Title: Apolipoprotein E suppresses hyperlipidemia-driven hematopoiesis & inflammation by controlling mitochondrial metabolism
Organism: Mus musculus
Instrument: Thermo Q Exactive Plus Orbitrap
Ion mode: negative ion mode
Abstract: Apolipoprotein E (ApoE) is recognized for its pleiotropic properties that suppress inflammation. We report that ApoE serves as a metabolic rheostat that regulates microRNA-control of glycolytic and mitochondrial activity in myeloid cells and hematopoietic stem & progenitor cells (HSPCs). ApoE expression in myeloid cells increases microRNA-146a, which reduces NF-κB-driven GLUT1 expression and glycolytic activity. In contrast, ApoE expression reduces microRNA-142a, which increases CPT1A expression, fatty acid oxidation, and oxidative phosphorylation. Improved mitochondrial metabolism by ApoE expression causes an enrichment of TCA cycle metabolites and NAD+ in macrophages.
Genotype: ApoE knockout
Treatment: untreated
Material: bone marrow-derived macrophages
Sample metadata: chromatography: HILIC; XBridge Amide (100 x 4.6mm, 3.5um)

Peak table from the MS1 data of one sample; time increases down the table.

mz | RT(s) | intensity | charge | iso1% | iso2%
125.900 | 808 | 1.3e5 | - | - | -
154.995 | 810 | 8.4e4 | - | - | -
119.031 | 810 | 7.9e4 | - | - | -
235.046 | 812 | 5.1e4 | - | - | -
123.056 | 814 | 3.4e4 | - | - | -
140.973 | 815 | 9.9e4 | - | - | -
274.141 | 817 | 3.6e5 | 1 | 13 | -
302.065 | 817 | 2.7e5 | - | - | -
78.959 | 817 | 2.7e5 | - | - | -
247.057 | 817 | 2.5e5 | - | - | -
213.002 | 817 | 5.2e4 | - | - | -
229.047 | 817 | 4.7e4 | - | - | -
273.010 | 817 | 4.3e4 | - | - | -
306.961 | 817 | 4.3e4 | - | - | -
296.123 | 817 | 4.2e4 | - | - | -
184.002 | 817 | 4.1e4 | - | - | -
269.039 | 817 | 3.5e4 | - | - | -
132.954 | 821 | 1.7e5 | - | - | -
402.995 | 824 | 9.1e4 | - | - | -
530.172 | 826 | 3.3e4 | - | - | -
141.063 | 829 | 1.1e5 | - | - | -
304.553 | 829 | 6.6e4 | - | - | -
76.970 | 829 | 4.0e4 | - | - | -
196.976 | 831 | 1.7e5 | - | - | -
340.057 | 831 | 3.8e4 | - | - | -
210.940 | 831 | 3.5e4 | - | - | -
154.037 | 831 | 3.4e4 | - | - | -
158.912 | 833 | 1.0e5 | - | - | -
119.039 | 833 | 6.8e4 | - | - | -
324.083 | 834 | 9.2e4 | - | - | -
218.035 | 834 | 7.4e4 | - | - | -
367.046 | 834 | 3.8e4 | - | - | -
220.033 | 834 | 3.7e4 | - | - | -
122.985 | 834 | 3.3e4 | - | - | -
168.043 | 836 | 7.7e5 | 1 | 3 | -
141.364 | 836 | 4.1e4 | - | - | -
604.071 | 836 | 3.2e4 | - | - | -
141.011 | 840 | 2.4e5 | - | - | -
60.020 | 840 | 5.4e4 | - | - | -
69.009 | 841 | 6.0e5 | - | - | -
